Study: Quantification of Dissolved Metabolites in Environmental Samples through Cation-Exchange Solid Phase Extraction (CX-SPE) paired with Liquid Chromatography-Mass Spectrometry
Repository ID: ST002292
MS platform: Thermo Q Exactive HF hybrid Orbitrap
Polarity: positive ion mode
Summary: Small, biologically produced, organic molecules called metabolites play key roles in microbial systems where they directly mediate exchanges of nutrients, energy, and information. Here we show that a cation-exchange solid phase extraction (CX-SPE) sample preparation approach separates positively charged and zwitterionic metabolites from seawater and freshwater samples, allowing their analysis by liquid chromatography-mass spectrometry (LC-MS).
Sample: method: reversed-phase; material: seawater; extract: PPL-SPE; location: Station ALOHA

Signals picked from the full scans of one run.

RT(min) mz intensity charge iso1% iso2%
1.31 143.107 9.7e5 1 9 -
1.32 239.149 2.6e7 1 11 1
1.32 256.176 9.9e6 1 11 1
1.32 284.207 1.2e7 1 13 1
1.33 261.131 1.3e7 1 10 1
1.33 131.974 6.7e5 - - -
1.33 100.076 3.5e6 1 5 -
1.35 253.128 4.0e6 1 10 -
1.35 270.155 3.7e6 1 10 -
1.35 298.186 3.6e6 1 12 -
1.35 275.110 3.0e6 1 10 -
1.38 324.202 8.7e5 1 14 -
1.40 296.171 1.1e6 1 15 -
1.40 356.228 6.9e5 1 15 -
1.46 130.065 1.2e6 1 9 -
1.46 313.186 6.7e5 1 18 -
1.47 330.212 1.8e6 1 14 -
1.47 139.087 6.2e5 - - -
1.47 335.168 6.9e5 1 15 -
1.48 215.090 1.4e6 - - -
1.48 238.165 6.5e5 1 12 -
1.48 193.107 5.2e5 - - -
1.48 210.134 5.1e5 - - -
1.49 130.159 4.2e7 1 0 -
1.49 131.163 3.8e6 1 3 -
1.49 154.032 6.9e5 - - -
1.51 209.138 3.9e6 1 9 -
1.51 231.120 2.3e6 1 9 3
1.51 254.196 2.1e6 1 11 -
1.51 226.165 1.3e6 1 11 -
1.54 240.144 7.8e5 1 9 -
1.54 268.176 7.1e5 1 10 -
1.55 245.100 6.3e5 - - -
1.56 390.234 5.7e5 1 17 -
1.60 245.186 7.4e5 1 10 -
1.63 114.092 2.1e7 1 7 -
1.64 300.202 1.9e7 1 12 1
1.64 283.175 1.1e7 1 13 1
1.64 305.157 8.1e6 1 12 1
1.64 328.233 6.2e6 1 15 1
1.68 314.181 5.3e6 1 13 1
1.68 342.212 1.9e6 1 14 -
1.68 297.154 1.8e6 1 12 -
1.68 319.136 1.2e6 1 12 -
1.69 136.112 1.6e6 1 10 -
1.70 102.092 2.0e6 1 5 -
1.70 192.138 8.7e5 1 9 -
1.74 340.197 1.1e6 1 14 -
1.75 156.138 1.9e6 1 9 -
1.77 215.125 7.6e5 1 11 -
1.77 368.228 6.2e5 1 19 -
1.79 130.159 4.0e7 1 0 -
1.80 131.163 3.6e6 1 3 -
1.83 300.046 6.8e5 1 9 -
1.84 374.239 2.3e6 1 15 -
1.85 379.194 7.2e5 1 16 -
1.88 182.985 8.7e5 - - -
1.93 259.115 9.3e5 1 11 -
1.93 237.133 7.4e5 1 10 -
1.93 254.160 7.3e5 1 12 -
1.93 282.191 5.2e5 1 15 -
1.95 270.191 3.1e6 1 11 -
1.95 253.165 2.1e6 1 12 -
1.95 298.223 1.8e6 1 14 -
1.95 176.554 1.3e6 - - -
1.95 99.513 7.5e5 - - -
1.95 139.988 7.1e5 - - -
1.95 115.964 6.7e5 - - -
1.96 125.986 4.4e6 1 3 -
1.96 143.997 2.7e6 1 3 -
1.96 158.961 1.3e6 - - -
1.96 259.148 1.2e6 - - -
1.96 111.021 9.0e5 - - -
1.96 275.147 1.9e6 1 12 -
1.99 227.175 1.2e6 1 11 -
1.99 284.171 7.7e5 1 12 -
2.03 151.091 2.4e6 1 15 -
2.04 169.102 3.1e6 1 14 2
2.04 151.092 2.8e6 1 14 -
2.04 191.084 5.5e5 1 15 -
2.05 150.085 9.9e5 - - -
2.05 168.096 9.0e5 - - -
2.10 344.228 1.7e7 1 15 1
2.11 349.184 4.6e6 1 15 1
2.11 327.202 4.2e6 1 15 1
2.11 372.259 3.5e6 1 16 2
2.16 386.239 9.2e5 1 18 -
2.17 358.207 4.7e6 1 14 2
2.17 341.181 7.5e5 1 14 -
2.17 363.163 6.7e5 1 13 -
2.21 228.173 5.4e5 1 13 12
2.22 227.175 7.9e7 1 13 1
2.22 272.233 4.7e6 1 15 1
2.22 249.157 4.1e6 1 12 -
2.22 100.113 2.0e6 1 6 -
2.22 453.344 8.3e5 1 24 -
2.22 475.326 6.4e5 1 23 -
2.22 209.165 1.0e6 1 13 -
2.25 384.223 8.9e5 1 18 -
2.30 154.159 6.4e5 1 12 -
